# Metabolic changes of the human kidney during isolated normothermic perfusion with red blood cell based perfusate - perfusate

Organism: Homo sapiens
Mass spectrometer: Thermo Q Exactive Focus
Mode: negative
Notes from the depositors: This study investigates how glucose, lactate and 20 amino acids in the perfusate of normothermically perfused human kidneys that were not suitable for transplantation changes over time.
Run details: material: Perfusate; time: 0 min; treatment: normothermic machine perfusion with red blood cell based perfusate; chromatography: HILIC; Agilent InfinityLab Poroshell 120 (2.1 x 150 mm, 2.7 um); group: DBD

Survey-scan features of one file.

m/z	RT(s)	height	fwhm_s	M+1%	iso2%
216.880	106	6.8e5	10	-	-
218.876	106	3.6e5	10	-	-
191.858	107	4.5e5	10	-	-
189.861	107	6.1e5	10	-	-
146.966	108	2.3e6	28	-	-
143.153	110	5.7e5	6	8	-
287.223	110	5.5e5	3	17	-
143.061	111	5.2e5	3	-	-
143.152	111	3.7e5	1	-	-
143.062	111	5.0e5	3	-	-
120.038	111	4.3e5	6	-	-
134.895	113	1.4e7	6	-	-
136.892	113	4.0e6	6	-	-
135.895	113	1.5e6	6	-	-
132.900	113	8.1e5	5	-	-
137.892	113	3.2e5	6	-	-
115.007	115	1.1e6	21	-	-
117.004	115	3.9e5	87	-	-
130.944	115	1.0e6	7	-	-
182.093	115	6.0e5	13	8	-
216.853	115	4.1e5	4	-	-
115.921	116	1.6e6	7	12	-
172.958	117	3.0e5	7	-	-
155.001	118	4.6e6	7	2	1
239.095	119	2.4e6	6	7	4
311.168	119	4.5e5	7	19	-
265.148	119	3.4e5	7	15	-
325.184	120	4.4e5	7	-	-
283.264	120	2.2e7	3	19	2
281.248	120	4.9e6	3	18	-
279.233	120	2.9e6	2	18	-
379.252	120	1.1e6	2	20	-
319.240	120	9.8e5	2	18	32
224.062	120	5.4e5	3	22	-
121.031	120	3.7e5	7	-	-
253.217	120	1.7e6	2	18	-
351.220	120	1.5e6	2	17	-
269.248	120	8.4e5	3	17	-
118.927	120	4.8e5	7	-	-
255.233	121	3.7e7	2	17	1
116.928	121	1.6e7	7	-	-
87.009	121	1.9e6	7	3	-
117.929	121	1.8e6	7	7	-
241.217	121	1.5e6	2	14	-
151.051	121	8.9e5	3	9	-
278.995	121	8.6e5	2	-	-
291.209	121	8.2e5	2	18	35
114.934	121	7.2e5	7	-	-
225.007	121	6.9e5	2	-	-
78.919	121	5.1e5	8	-	-
315.254	121	4.4e5	2	23	97
277.217	121	3.6e5	2	20	-
280.991	121	3.3e5	2	-	-
399.348	121	2.9e5	3	27	-
254.371	121	2.2e7	2	14	1
253.365	121	4.9e6	2	-	-
322.055	121	4.3e6	8	8	36
227.201	121	2.8e6	2	14	-
165.019	121	1.3e6	12	-	-
130.957	121	1.0e6	8	-	-
94.980	121	8.2e5	8	-	-
350.358	121	7.6e5	2	17	-
314.392	121	6.2e5	2	21	38
80.917	121	6.2e5	7	-	-
252.358	121	5.9e5	2	-	-
132.954	121	3.8e5	7	-	-
290.348	121	2.9e5	2	-	-
199.170	121	9.7e5	3	12	-
380.013	121	3.0e5	4	-	-
92.928	122	1.2e6	129	-	-
94.925	122	9.4e5	125	-	-
119.947	122	6.4e5	13	-	-
171.139	122	1.1e6	4	-	-
277.144	122	7.4e5	3	17	-
143.061	122	4.8e5	1	-	-
143.155	123	3.5e5	6	-	-
157.123	124	6.8e6	4	9	-
163.087	124	6.5e5	11	-	-
193.108	124	2.9e5	4	-	-
203.129	124	4.7e6	4	-	-
225.110	124	1.9e6	4	10	-
129.056	124	1.6e6	5	8	-
277.202	124	6.2e5	3	-	-
293.175	124	5.5e5	3	34	-
201.066	124	5.3e5	4	-	-
149.072	124	4.8e5	31	-	-
205.125	124	3.8e5	13	-	-
143.107	125	7.2e8	4	9	-
287.222	125	6.0e6	3	16	2
309.204	125	1.3e6	3	15	-
330.918	125	3.5e5	10	-	-
204.132	125	4.4e5	5	-	-
115.007	126	8.2e5	2	-	-
195.905	126	5.4e5	18	-	-
194.906	126	3.4e6	19	-	-
206.942	126	3.2e5	37	-	-
120.038	126	3.8e5	3	-	-
129.092	129	9.1e5	9	-	-
115.007	129	8.3e5	8	-	-
132.868	133	8.0e5	79	-	-
115.076	137	7.9e5	20	-	-
134.865	141	5.4e5	67	-	-
279.039	178	3.1e5	21	-	-
121.029	181	4.6e5	40	-	-
135.031	195	6.5e5	28	5	-
70.946	196	1.5e6	50	-	-
123.949	196	4.7e5	44	-	-
72.943	196	1.3e6	50	-	-
125.946	196	4.8e5	47	-	-
142.973	203	2.6e6	46	-	-
89.970	203	6.5e5	48	-	-
208.934	203	5.0e5	56	-	-
87.972	203	8.8e5	47	-	-
144.970	203	8.8e5	46	-	-
198.954	205	3.9e5	44	-	-
140.976	206	2.5e6	46	-	-
195.976	206	1.5e6	44	-	-
193.979	206	1.1e6	44	-	-
197.973	206	7.3e5	43	-	-
330.918	206	3.9e5	44	26	46
252.941	206	4.7e5	45	-	-
166.835	207	3.5e5	61	-	-
164.839	207	7.5e5	91	-	-
220.971	207	6.1e5	59	-	-
158.939	209	1.6e6	53	2	-
162.842	209	7.5e5	93	-	-
159.939	212	7.1e5	110	-	-
238.913	212	5.1e5	50	-	-
216.853	213	3.7e5	16	-	-
174.964	213	6.0e5	11	-	-
96.970	215	1.3e6	121	1	37
148.028	215	8.6e6	35	4	35
335.037	216	3.3e5	25	12	30
333.040	216	3.3e5	24	-	-
160.935	216	2.3e6	115	-	-
165.019	219	9.7e5	36	9	-
261.087	221	4.2e5	31	-	-
134.895	231	2.7e7	59	-	-
136.892	231	7.9e6	59	-	-
135.894	231	2.9e6	60	-	-
132.900	231	1.6e6	55	-	-
137.892	231	7.3e5	56	5	-
129.056	232	3.0e5	67	-	-
113.055	235	1.0e6	33	-	-
175.047	235	6.7e5	34	-	-
112.051	237	2.4e7	34	-	-
117.056	242	3.0e5	46	-	-
119.947	249	4.9e5	70	-	-
146.966	250	2.8e6	108	-	-
115.007	287	9.4e5	268	-	-
109.041	288	3.7e5	410	-	-
133.077	299	4.1e5	285	-	-
216.854	316	5.7e5	148	-	-
161.913	322	5.2e5	146	-	-
158.072	324	8.5e5	439	-	-
135.895	324	5.2e5	8	-	-
146.983	326	3.7e5	69	-	-
376.110	327	3.7e5	59	-	-
185.012	327	2.9e5	59	-	-
147.093	329	1.1e6	375	-	-
200.119	330	6.1e5	497	-	-
186.103	330	2.1e6	349	12	1
188.949	330	3.0e5	50	-	-
201.038	330	1.1e6	50	7	-
91.028	332	4.2e5	55	10	-
89.024	335	6.2e7	61	-	-
186.045	335	3.1e6	49	-	-
187.042	335	1.3e7	49	-	-
188.045	338	8.5e5	46	-	-
90.027	339	2.2e6	57	-	-
171.027	339	8.2e5	72	-	-
135.895	339	5.1e5	19	-	-
269.088	349	9.1e5	61	-	-
277.073	349	5.8e5	69	-	-
135.895	352	4.4e5	14	-	-
135.895	373	3.7e5	56	-	-
245.895	394	3.4e5	138	-	-
243.899	395	9.4e5	139	-	-
94.980	422	3.0e5	125	-	-
194.906	428	1.4e6	204	-	-
186.103	441	1.7e6	1	-	-
73.029	444	7.8e5	415	-	-
186.103	446	1.8e6	206	-	-
222.076	458	3.2e5	50	-	-
215.033	459	8.0e6	54	7	34
278.981	459	2.1e6	52	-	-
367.105	459	7.7e5	33	13	-
71.014	461	3.0e5	25	-	-
242.051	464	4.7e6	57	-	-
225.061	464	7.5e5	39	-	-
71.014	464	3.1e5	4	5	-
179.056	465	1.2e7	62	-	-
239.077	465	7.4e6	58	-	-
243.055	465	3.0e5	56	-	-
359.119	466	7.8e5	36	-	-
240.080	466	6.5e5	58	-	-
161.045	469	1.4e6	61	-	-
101.024	469	8.1e5	66	-	-
71.014	469	3.2e5	7	-	-
180.059	469	7.7e5	59	-	-
